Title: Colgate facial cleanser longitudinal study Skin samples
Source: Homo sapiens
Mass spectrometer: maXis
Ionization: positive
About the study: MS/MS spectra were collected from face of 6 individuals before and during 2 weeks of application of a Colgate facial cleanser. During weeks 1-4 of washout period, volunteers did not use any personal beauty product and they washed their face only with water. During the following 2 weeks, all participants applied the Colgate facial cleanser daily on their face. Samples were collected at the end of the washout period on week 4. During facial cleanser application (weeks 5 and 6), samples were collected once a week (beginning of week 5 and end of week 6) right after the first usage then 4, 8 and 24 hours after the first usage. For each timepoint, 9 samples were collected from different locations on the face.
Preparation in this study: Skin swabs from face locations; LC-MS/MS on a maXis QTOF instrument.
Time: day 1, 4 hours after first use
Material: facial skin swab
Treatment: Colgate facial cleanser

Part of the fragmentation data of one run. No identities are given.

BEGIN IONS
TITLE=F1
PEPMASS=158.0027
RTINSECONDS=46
106.992 837
116.979 297
125.007 697
146.967 232
152.995 209
153.957 163
158.003 999
END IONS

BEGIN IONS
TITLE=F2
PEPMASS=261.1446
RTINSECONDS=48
84.042 167
132.099 84
134.079 81
183.174 101
196.090 153
197.125 79
199.009 77
201.204 72
219.060 129
227.092 84
233.225 113
242.096 86
243.136 461
244.136 217
259.259 110
261.141 999
END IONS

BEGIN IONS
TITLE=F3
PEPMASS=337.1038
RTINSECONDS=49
113.130 446
173.065 755
177.097 510
181.083 191
185.083 765
205.098 478
211.104 478
220.994 510
221.938 999
234.960 436
247.112 404
247.203 425
255.117 595
260.133 298
279.185 308
311.196 372
319.298 393
321.248 532
333.087 361
335.219 478
END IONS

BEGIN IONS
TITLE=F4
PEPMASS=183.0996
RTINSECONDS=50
99.044 78
137.063 92
141.957 97
159.121 68
159.971 478
165.088 69
183.099 999
END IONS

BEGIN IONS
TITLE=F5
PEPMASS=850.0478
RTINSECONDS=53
167.933 46
175.988 57
227.927 69
231.176 32
232.926 29
245.934 69
247.134 33
298.030 41
304.930 46
307.973 30
310.953 32
327.993 55
339.942 59
354.141 31
359.943 30
411.945 26
451.954 34
452.933 41
471.953 38
472.945 30
492.112 32
523.946 61
543.923 31
543.968 64
563.974 32
583.974 55
655.946 36
675.981 137
676.080 33
686.092 27
766.964 35
808.008 999
809.000 168
809.049 41
810.004 33
850.040 429
END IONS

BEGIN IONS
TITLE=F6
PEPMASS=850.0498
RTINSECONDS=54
225.110 39
227.922 64
228.101 47
228.911 30
236.960 34
247.944 45
248.921 44
249.894 36
265.019 33
276.979 55
297.933 37
299.927 63
317.932 41
319.926 64
353.920 47
389.938 29
392.033 30
433.002 29
440.973 39
442.921 36
459.173 32
471.963 30
472.948 37
503.927 38
543.962 60
561.982 42
563.966 96
583.956 57
654.101 30
655.977 104
675.974 90
676.973 37
808.003 999
809.001 150
809.982 57
850.045 309
END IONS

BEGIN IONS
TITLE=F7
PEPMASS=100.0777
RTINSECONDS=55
100.039 154
100.076 999
100.115 114
END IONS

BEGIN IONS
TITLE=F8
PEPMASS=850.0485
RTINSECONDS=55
175.987 59
224.087 49
228.118 29
235.981 33
238.956 30
248.010 37
299.922 27
320.945 42
321.973 33
347.977 34
364.118 32
370.108 34
391.941 41
411.930 54
432.936 29
456.948 30
472.950 40
501.002 37
527.159 40
535.149 32
562.064 36
563.973 62
569.041 30
583.958 30
584.976 29
608.033 30
627.978 31
628.156 27
675.981 105
695.978 63
765.967 70
789.988 39
808.002 999
809.005 114
810.010 42
850.039 338
END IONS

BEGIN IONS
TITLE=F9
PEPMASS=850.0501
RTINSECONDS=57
225.927 43
227.937 60
243.083 43
245.926 51
245.950 59
247.937 53
299.924 127
317.952 52
319.939 58
320.923 68
328.974 73
329.158 45
339.933 56
372.184 60
373.979 45
388.985 71
407.012 64
411.965 76
431.944 53
451.951 47
543.962 43
544.963 67
563.981 174
583.976 105
635.987 119
656.010 43
675.990 252
676.981 66
695.995 68
765.972 44
787.927 50
807.910 43
808.002 999
809.000 254
809.972 48
850.048 670
END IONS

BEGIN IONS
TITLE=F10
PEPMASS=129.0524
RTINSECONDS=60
84.047 999
101.061 597
111.046 432
129.054 803
END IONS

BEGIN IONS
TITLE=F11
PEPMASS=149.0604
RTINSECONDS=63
105.038 225
105.090 64
105.104 67
106.027 49
113.059 140
114.969 149
121.027 216
121.063 140
149.062 999
END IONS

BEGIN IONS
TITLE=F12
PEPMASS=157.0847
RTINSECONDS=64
139.079 182
157.084 999
END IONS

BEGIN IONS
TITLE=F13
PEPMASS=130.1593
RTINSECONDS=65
107.103 196
130.158 999
END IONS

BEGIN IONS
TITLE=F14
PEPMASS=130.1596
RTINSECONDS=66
113.061 119
130.159 999
END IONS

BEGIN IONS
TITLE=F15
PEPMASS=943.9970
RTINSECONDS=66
188.069 79
210.045 64
239.119 113
277.000 75
280.154 119
446.114 77
474.030 64
525.086 46
561.094 60
617.851 81
634.190 125
640.114 40
657.931 56
739.117 101
789.950 70
932.570 60
943.990 999
END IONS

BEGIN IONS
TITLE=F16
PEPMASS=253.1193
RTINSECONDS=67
137.103 651
159.054 410
195.097 410
219.209 426
235.100 999
235.206 666
236.107 325
237.122 751
237.228 387
249.094 333
END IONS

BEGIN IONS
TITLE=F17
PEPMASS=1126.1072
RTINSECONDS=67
159.089 30
188.070 571
189.073 77
205.097 999
206.101 152
207.100 23
249.065 31
265.138 23
305.079 21
321.918 22
364.789 21
413.940 23
584.151 23
609.216 23
807.998 38
922.012 211
923.020 61
END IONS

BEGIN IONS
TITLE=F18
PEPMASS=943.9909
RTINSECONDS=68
323.197 91
370.112 110
376.921 61
399.138 52
483.007 86
529.048 91
531.055 55
571.957 20
598.806 84
643.053 32
648.092 81
683.132 32
687.390 75
782.078 78
838.139 55
943.992 999
END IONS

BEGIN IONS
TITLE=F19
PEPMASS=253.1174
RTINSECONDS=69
95.089 236
141.002 179
166.084 128
167.085 182
182.084 211
188.072 150
195.056 195
195.096 179
195.185 51
236.110 121
237.226 332
253.119 999
END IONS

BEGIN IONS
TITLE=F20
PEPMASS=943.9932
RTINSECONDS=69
209.080 80
227.076 114
287.108 100
326.022 57
488.951 48
502.166 55
554.055 89
625.042 127
658.909 30
702.063 73
740.113 57
891.137 78
943.995 999
END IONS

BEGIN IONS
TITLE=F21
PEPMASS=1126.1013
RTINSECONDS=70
159.088 23
188.069 425
205.097 999
206.101 120
677.969 25
862.086 20
922.009 233
923.013 32
1008.038 21
END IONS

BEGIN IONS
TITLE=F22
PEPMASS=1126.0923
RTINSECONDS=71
159.093 46
188.071 501
189.073 70
205.068 79
205.097 999
206.099 86
206.136 35
247.086 23
263.101 21
769.225 20
914.285 22
922.017 270
923.016 88
1100.597 20
END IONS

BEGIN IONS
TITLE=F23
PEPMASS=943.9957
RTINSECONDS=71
188.076 82
239.139 107
242.101 61
297.085 89
304.003 82
339.253 104
343.651 23
462.936 57
476.156 89
517.143 54
579.130 23
595.054 89
604.127 87
655.192 47
661.075 84
732.561 71
776.740 48
942.337 47
943.988 999
END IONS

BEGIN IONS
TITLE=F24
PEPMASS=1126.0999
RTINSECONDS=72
146.062 43
159.092 55
188.072 523
189.073 72
201.126 65
202.131 49
205.097 999
206.098 77
208.097 33
238.958 28
249.065 22
289.992 24
291.934 35
296.110 25
344.977 22
453.964 30
515.778 24
565.959 23
657.954 28
677.998 49
922.004 312
922.999 97
928.077 29
943.975 27
956.145 31
END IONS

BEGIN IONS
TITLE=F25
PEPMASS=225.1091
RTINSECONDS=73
85.069 999
91.058 740
97.069 765
151.012 604
159.971 900
177.086 432
183.155 567
209.175 949
END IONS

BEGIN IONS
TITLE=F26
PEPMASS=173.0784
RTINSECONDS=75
84.962 125
96.056 223
116.128 49
155.106 118
156.013 123
173.079 999
END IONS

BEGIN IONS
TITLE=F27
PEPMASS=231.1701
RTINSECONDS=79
144.911 48
145.151 81
163.067 205
167.078 218
171.069 181
173.156 383
177.157 193
184.048 298
185.065 85
185.167 193
188.125 201
195.034 250
209.007 153
213.180 121
231.167 999
END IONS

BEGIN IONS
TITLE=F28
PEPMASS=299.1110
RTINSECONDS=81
89.059 222
111.103 294
155.091 236
157.082 156
183.097 123
184.148 167
215.173 174
239.143 211
239.253 178
241.107 160
245.152 262
257.251 999
266.215 232
283.172 272
283.223 222
286.279 243
297.113 40
297.142 327
END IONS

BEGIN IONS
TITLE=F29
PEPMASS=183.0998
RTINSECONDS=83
81.068 102
97.972 101
131.973 55
137.095 58
146.987 101
159.972 141
160.975 75
165.095 94
165.123 53
167.131 30
170.051 69
178.983 91
183.098 999
END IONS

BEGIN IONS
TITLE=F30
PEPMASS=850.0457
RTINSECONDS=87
175.986 66
210.915 35
225.034 31
245.009 35
245.942 27
247.932 28
255.932 46
268.920 31
297.923 30
309.952 32
317.946 31
329.969 33
338.033 49
339.938 34
344.938 56
348.967 39
352.082 46
359.942 33
411.915 60
451.117 32
465.936 30
471.971 30
474.032 34
501.469 29
543.945 32
563.963 83
583.983 55
635.962 36
675.970 86
693.990 46
767.963 41
807.994 999
808.999 181
809.240 32
810.013 54
850.047 242
END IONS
